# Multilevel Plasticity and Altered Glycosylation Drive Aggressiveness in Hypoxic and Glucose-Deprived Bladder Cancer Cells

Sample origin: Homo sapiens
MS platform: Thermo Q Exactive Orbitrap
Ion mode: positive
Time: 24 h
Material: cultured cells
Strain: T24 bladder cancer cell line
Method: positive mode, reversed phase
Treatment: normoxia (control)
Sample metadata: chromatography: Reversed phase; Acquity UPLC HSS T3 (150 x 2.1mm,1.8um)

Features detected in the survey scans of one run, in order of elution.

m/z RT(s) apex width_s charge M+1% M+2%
135.9805 370 1.3e5 10 - - -
125.9487 370 6.5e4 119 - - -
86.0607 370 5.8e4 156 - - -
302.3052 370 5.6e4 9 - - -
102.9707 370 5.6e4 27 - - -
99.0142 372 2.9e5 13 - - -
90.0090 372 2.2e5 18 - - -
136.0647 372 1.4e5 8 - - -
105.4925 372 9.6e4 191 - - -
160.9868 372 5.0e4 8 - - -
404.3368 373 8.2e4 6 - - -
164.1263 373 6.4e4 151 - - -
102.0617 373 6.1e4 64 - - -
514.4825 373 5.1e4 10 - - -
154.9837 374 9.5e4 73 - - -
83.0394 374 8.8e4 154 - - -
401.8739 374 8.4e4 63 - - -
134.0631 374 7.3e4 76 - - -
154.9849 376 9.7e4 49 - - -
113.9607 376 8.9e4 41 - - -
163.4909 376 8.4e4 67 - - -
109.9895 376 8.0e4 53 - - -
108.0448 376 5.9e4 15 - - -
166.9548 376 5.5e4 48 - - -
321.8988 376 5.5e4 23 - - -
179.1430 376 5.2e4 12 - - -
333.1095 377 2.9e5 8 - - -
250.9999 377 2.8e5 10 - - -
214.9174 377 2.2e5 158 - - -
350.9866 377 2.1e5 9 - - -
252.9971 377 1.8e5 9 - - -
348.9897 377 1.7e5 9 - - -
304.2996 377 1.2e5 8 - - -
301.1618 377 1.0e5 6 - - -
138.0628 377 7.4e4 187 - - -
110.1049 377 5.8e4 12 - - -
288.9064 377 5.7e4 9 - - -
446.3261 378 2.3e5 9 - - -
295.1538 378 1.5e5 8 - - -
366.9608 378 1.4e5 8 - - -
98.9846 378 1.3e5 9 - - -
364.9638 378 1.2e5 9 - - -
148.9771 378 8.9e4 36 - - -
174.9921 378 8.6e4 5 - - -
113.9693 378 8.1e4 53 - - -
127.9821 378 7.4e4 17 - - -
127.9540 378 7.3e4 156 - - -
89.5103 378 6.9e4 54 - - -
140.9957 378 6.0e4 31 - - -
125.9912 378 5.8e4 13 - - -
373.8793 378 4.8e4 13 - - -
261.8876 378 4.8e4 9 - - -
255.1952 379 9.9e4 9 - - -
422.3262 379 8.6e4 10 - - -
416.8494 379 6.2e4 19 - - -
168.0102 379 5.9e4 24 - - -
272.9340 379 4.9e4 18 - - -
136.0162 381 1.7e5 83 - - -
114.9612 381 5.9e4 12 - - -
318.1180 381 5.5e4 10 - - -
468.3083 382 1.0e5 6 - - -
400.2716 382 5.7e4 17 - - -
99.0142 383 3.0e5 14 - - -
200.0832 383 7.8e4 123 - - -
206.1174 383 4.3e4 5 - - -
90.0090 385 2.0e5 22 - - -
121.9582 385 5.7e4 12 - - -
155.5048 385 4.5e4 10 - - -
182.9917 386 1.6e5 301 - - -
302.9137 386 7.0e4 62 - - -
279.1226 386 5.9e4 7 - - -
104.0307 387 2.0e5 272 - - -
301.1042 387 1.3e5 8 - - -
115.9577 387 6.9e4 187 - - -
342.1909 387 6.7e4 7 - - -
74.0329 387 5.1e4 15 - - -
282.9109 387 5.0e4 7 - - -
314.3050 388 1.3e5 9 - - -
135.9806 388 1.1e5 12 - - -
498.4596 388 7.8e4 8 - - -
127.9823 388 6.1e4 19 - - -
181.1587 388 5.6e4 9 - - -
89.0604 388 5.3e4 14 - - -
183.1380 388 5.2e4 22 - - -
194.9750 388 4.2e4 12 - - -
77.9993 390 4.6e4 6 - - -
82.0229 391 2.8e5 329 - - -
136.0642 391 1.4e5 17 - - -
129.1274 391 5.8e4 6 - - -
447.3466 391 5.3e4 16 - - -
130.4920 391 5.1e4 21 - - -
185.1145 392 5.3e4 9 - - -
90.5076 392 5.3e4 13 - - -
281.1649 392 4.4e4 10 - - -
115.9643 394 2.1e5 10 - - -
468.3081 395 3.2e5 9 1 26 -
253.6313 395 1.0e5 8 - - -
247.5960 396 3.2e5 9 2 35 -
514.3161 396 1.8e5 9 - - -
210.5481 396 1.2e5 8 - - -
136.0384 396 9.4e4 34 - - -
282.1304 396 8.7e4 6 - - -
256.2269 396 7.3e4 9 - - -
421.2189 396 6.9e4 5 - - -
499.1635 396 6.8e4 5 - - -
383.0449 396 6.5e4 5 - - -
124.0759 396 5.3e4 128 - - -
238.1113 398 3.5e5 9 - - -
164.0668 398 3.4e5 305 - - -
263.1603 398 2.8e5 9 - - -
460.2689 398 2.2e5 8 1 33 -
384.0411 398 1.8e5 9 - - -
254.0838 398 1.8e5 9 - - -
235.0688 398 1.5e5 6 - - -
368.0696 398 1.3e5 8 - - -
206.1903 398 1.2e5 10 - - -
425.0676 398 1.2e5 8 - - -
293.1147 398 1.1e5 6 - - -
306.2424 398 1.1e5 9 - - -
418.3889 398 8.8e4 6 - - -
386.3261 398 6.9e4 6 - - -
253.0866 398 6.6e4 5 - - -
320.1645 398 6.6e4 5 - - -
315.1200 398 6.6e4 6 - - -
113.9699 398 6.5e4 23 - - -
272.0942 398 6.3e4 5 - - -
514.4827 398 4.7e4 16 - - -
286.3102 399 1.5e5 10 - - -
89.0603 399 6.5e4 31 - - -
166.0645 399 5.3e4 106 - - -
346.3312 400 1.8e5 9 - - -
135.9791 400 1.6e5 109 - - -
263.2216 400 9.5e4 5 - - -
102.0069 400 6.4e4 138 - - -
143.0107 400 6.1e4 60 - - -
107.0707 400 5.2e4 16 - - -
170.1538 400 4.6e4 13 - - -
158.9487 400 4.4e4 14 - - -
110.1049 401 6.6e4 45 - - -
183.0806 403 5.3e4 8 - - -
138.0912 403 4.6e4 25 - - -
211.1329 404 6.8e4 153 - - -
518.3241 404 5.4e4 5 - - -
129.1274 405 6.3e4 9 - - -
154.9669 405 5.1e4 23 - - -
445.1199 405 4.3e4 13 - - -
141.9833 407 2.0e5 197 - - -
198.1852 407 1.4e5 8 - - -
113.9702 407 7.6e4 16 - - -
110.0512 407 5.1e4 31 - - -
125.9894 408 1.8e5 4 - - -
328.3206 408 7.8e4 6 - - -
149.9528 408 5.6e4 47 - - -
392.2877 408 4.6e4 12 - - -
157.0834 409 9.0e4 189 - - -
213.1848 409 6.6e4 22 - - -
94.5460 410 2.4e5 221 - - -
138.0278 410 1.0e5 379 - - -
148.9770 410 7.0e4 31 - - -
102.9707 410 4.8e4 13 - - -
123.0489 410 4.4e4 12 - - -
412.3418 412 2.3e5 9 - - -
110.0234 412 2.3e5 164 - - -
90.0090 412 1.4e5 27 - - -
109.0845 412 5.0e4 43 - - -
478.4406 412 4.4e4 9 - - -
263.1673 413 1.1e5 6 - - -
125.9815 413 6.5e4 88 - - -
166.9907 413 5.6e4 12 - - -
480.4561 413 4.8e4 7 - - -
172.1524 413 4.4e4 16 - - -
356.3519 414 2.0e5 16 - - -
452.2769 414 1.2e5 8 - - -
143.0491 414 6.5e4 68 - - -
109.0764 414 6.5e4 80 - - -
154.4857 414 6.0e4 27 - - -
125.9909 414 5.8e4 13 - - -
167.0701 414 5.2e4 16 - - -
198.9783 416 1.3e5 313 - - -
257.0992 416 1.0e5 16 - - -
205.1587 416 9.6e4 102 - - -
248.9004 416 7.6e4 39 - - -
260.9242 416 5.8e4 27 - - -
71.9526 416 5.6e4 13 - - -
137.0000 416 5.4e4 14 - - -
100.5104 416 5.1e4 28 - - -
258.8969 416 4.9e4 17 - - -
74.5313 416 4.1e4 12 - - -
266.6389 417 2.8e5 9 2 26 -
152.0360 417 2.3e5 371 - - -
274.6249 417 1.4e5 8 - - -
127.0755 417 1.1e5 53 - - -
168.9804 417 9.6e4 246 - - -
111.5412 417 9.2e4 174 - - -
244.2269 417 7.6e4 8 - - -
191.1793 418 9.0e4 16 - - -
177.0911 418 6.5e4 53 - - -
417.8459 418 6.4e4 34 - - -
214.1259 418 4.9e4 8 - - -
219.1127 420 1.0e5 12 - - -
113.9701 420 8.5e4 25 - - -
306.2634 420 8.5e4 7 - - -
101.9847 420 8.4e4 262 - - -
401.8740 420 6.3e4 36 - - -
129.1274 420 5.4e4 74 - - -
254.2113 420 5.3e4 5 - - -
151.1480 420 5.1e4 9 - - -
192.0618 421 5.6e4 23 - - -
450.3574 422 2.8e5 9 1 36 -
103.0393 422 1.3e5 22 - - -
98.5157 422 1.1e5 93 - - -
117.9598 422 9.7e4 364 - - -
83.0862 422 5.6e4 44 - - -
432.2377 423 1.5e5 8 - - -
247.5960 423 8.4e4 13 - - -
141.9645 423 5.4e4 22 - - -
311.9458 425 2.5e5 177 - - -
190.9792 425 1.0e5 344 - - -
112.0066 425 7.8e4 69 - - -
136.0123 425 6.0e4 6 - - -
282.9111 425 4.5e4 18 - - -
239.9664 426 2.2e5 185 - - -
231.1590 426 7.6e4 6 - - -
192.9763 426 6.7e4 140 - - -
257.9769 426 5.8e4 65 - - -
179.1430 426 5.5e4 63 - - -
125.9910 426 5.5e4 16 - - -
102.0378 426 5.1e4 55 - - -
447.3470 426 4.9e4 8 - - -
127.9824 427 6.8e4 63 - - -
169.0088 427 5.1e4 16 - - -
137.9984 429 2.6e5 181 - - -
225.0292 429 9.8e4 192 - - -
126.0239 429 6.1e4 76 - - -
102.0617 429 6.1e4 76 - - -
71.9409 429 4.8e4 32 - - -
167.0703 429 4.7e4 13 - - -
121.9664 429 4.1e4 12 - - -
136.0643 430 1.4e5 22 - - -
136.0380 430 9.9e4 39 - - -
116.0531 430 7.2e4 23 - - -
538.1625 430 5.1e4 31 - - -
315.1221 431 1.9e5 8 - - -
321.1305 431 1.3e5 7 - - -
332.1488 431 1.0e5 7 - - -
353.0783 431 1.0e5 5 - - -
90.0090 431 9.0e4 20 - - -
136.0286 431 6.9e4 88 - - -
183.1379 431 4.2e4 12 - - -
208.0393 433 2.0e5 225 - - -
89.5104 433 5.7e4 9 - - -
189.1102 433 4.9e4 13 - - -
90.0749 433 4.1e4 8 - - -
109.0227 434 2.7e5 9 - - -
135.9803 434 1.3e5 8 - - -
103.0323 434 7.0e4 105 - - -
148.1120 434 5.3e4 9 - - -
295.9683 435 7.9e4 173 - - -
221.1900 435 5.8e4 22 - - -
131.0857 435 5.1e4 16 - - -
128.1435 435 4.8e4 29 - - -
130.0434 435 4.5e4 10 - - -
154.9966 437 1.2e5 75 - - -
203.1794 437 5.0e4 5 - - -
141.9645 437 4.5e4 8 - - -
331.2475 438 1.4e5 6 - - -
498.4594 438 6.7e4 63 - - -
159.1168 438 6.6e4 63 - - -
514.4827 438 5.5e4 29 - - -
259.1666 439 3.3e5 10 1 17 -
201.1637 439 3.2e5 9 - - -
161.1324 439 2.2e5 33 - - -
478.2925 439 1.5e5 6 - - -
526.2926 439 1.3e5 8 - - -
371.2401 439 1.2e5 6 - - -
254.2112 439 1.0e5 14 - - -
275.1406 439 9.4e4 8 - - -
136.0046 439 8.2e4 14 - - -
145.1011 439 8.1e4 8 - - -
176.1350 439 5.7e4 13 - - -
175.1118 439 5.2e4 34 - - -
81.0535 439 4.6e4 58 - - -
173.9293 439 3.7e4 5 - - -
502.2925 440 1.8e5 8 - - -
99.5128 440 1.4e5 193 - - -
178.1590 440 1.0e5 12 - - -
281.1649 440 5.8e4 85 - - -
456.4559 440 5.0e4 9 - - -
354.2846 442 1.5e5 8 - - -
342.3364 442 1.4e5 8 - - -
250.1293 442 9.4e4 7 - - -
181.1586 442 5.5e4 85 - - -
279.1385 442 4.9e4 7 - - -
104.1074 443 3.5e5 9 - - -
309.1256 443 2.9e5 8 - - -
287.6328 443 2.6e5 8 - - -
293.1534 443 2.4e5 9 - - -
273.1694 443 2.3e5 8 - - -
308.1288 443 1.7e5 7 - - -
408.2928 443 1.3e5 7 - - -
287.1345 443 1.1e5 7 - - -
252.1270 443 1.0e5 7 - - -
295.1518 443 1.0e5 8 - - -
271.6581 443 9.4e4 5 - - -
290.1960 443 8.4e4 7 - - -
171.1020 443 7.1e4 5 - - -
140.9957 443 6.9e4 120 - - -
90.5076 443 6.2e4 84 - - -
223.0636 444 1.3e5 8 - - -
297.0823 444 8.5e4 5 - - -
544.3398 444 6.8e4 7 - - -
188.1433 444 5.5e4 30 - - -
102.0308 444 5.2e4 48 - - -
91.0548 444 3.8e4 14 - - -
91.0281 446 2.6e5 46 - - -
115.9644 446 2.4e5 124 - - -
103.0394 446 1.0e5 105 - - -
537.1655 446 7.4e4 311 - - -
219.1128 446 5.6e4 18 - - -
466.3290 447 1.4e5 10 - - -
446.4202 447 5.0e4 5 - - -
392.2879 447 4.7e4 38 - - -
253.1797 448 3.0e5 8 - - -
109.0227 448 2.2e5 13 - - -
197.1173 448 7.7e4 9 - - -
496.4877 448 5.3e4 8 - - -
160.9869 448 4.2e4 20 - - -
125.9909 448 4.0e4 8 - - -
277.2372 450 2.6e5 8 - - -
294.2637 450 1.9e5 8 - - -
452.3731 450 1.3e5 10 - - -
407.7558 450 9.6e4 98 2 56 -
314.3415 450 7.3e4 5 - - -
170.1175 450 5.2e4 72 - - -
273.9548 450 4.9e4 37 - - -
100.5105 451 7.0e4 63 - - -
195.0199 451 6.9e4 131 - - -
454.2924 451 6.6e4 5 - - -
142.9620 451 4.6e4 12 - - -
374.3626 452 2.5e5 9 1 26 -
368.3520 453 1.2e5 8 - - -
219.1954 453 9.0e4 5 - - -
508.3395 453 8.4e4 7 - - -
453.1669 453 7.2e4 5 - - -
407.2575 453 6.0e4 57 - - -
288.1601 455 1.1e5 8 - - -
155.5048 455 4.4e4 14 - - -
149.9528 455 4.1e4 11 - - -
267.6468 456 9.9e4 8 - - -
123.0489 456 5.6e4 46 - - -
528.3080 457 8.1e4 5 - - -
221.1899 457 4.6e4 21 - - -
296.9711 459 2.1e5 117 - - -
120.5278 459 8.5e4 201 - - -
440.3732 459 7.9e4 5 - - -
325.2372 459 6.6e4 5 - - -
356.3519 459 6.6e4 5 - - -
143.0107 459 5.7e4 61 - - -
147.0917 459 5.2e4 81 - - -
307.2263 459 5.0e4 8 - - -
399.2639 459 4.8e4 7 - - -
204.0002 459 4.7e4 33 - - -
112.0183 460 2.3e5 154 - - -
408.3233 460 1.0e5 9 - - -
180.0444 460 7.3e4 144 - - -
271.1148 460 6.2e4 18 - - -
181.0145 460 4.0e4 7 - - -
172.1525 460 3.8e4 11 - - -
156.9840 461 1.2e5 220 - - -
263.2004 461 9.5e4 7 - - -
251.2004 461 5.0e4 8 - - -
167.0702 461 4.0e4 16 - - -
328.9359 461 4.0e4 17 - - -
136.0047 463 7.3e4 25 - - -
111.5223 463 6.2e4 68 - - -
385.7536 463 6.0e4 51 - - -
514.4828 463 5.8e4 61 - - -
189.1103 463 4.8e4 21 - - -
94.5473 464 1.2e5 59 - - -
127.0755 464 9.1e4 110 - - -
255.1953 464 6.1e4 8 - - -
121.9664 464 5.2e4 24 - - -
413.2658 464 4.9e4 22 - - -
269.2107 464 4.4e4 32 - - -
219.1127 464 4.3e4 11 - - -
168.0101 464 4.1e4 25 - - -
184.9856 465 2.3e5 200 - - -
267.1367 465 1.3e5 7 - - -
99.0142 465 8.5e4 11 - - -
313.9607 465 6.0e4 108 - - -
172.1331 465 3.6e4 5 - - -
156.9907 467 3.0e5 183 - - -
412.7772 467 1.7e5 81 - - -
158.9861 467 1.3e5 183 - - -
391.7796 467 7.1e4 51 - - -
211.1692 467 6.4e4 95 - - -
533.4542 467 4.9e4 8 - - -
447.3467 467 4.9e4 29 - - -
110.1049 467 4.2e4 16 - - -
143.0491 467 4.2e4 9 - - -
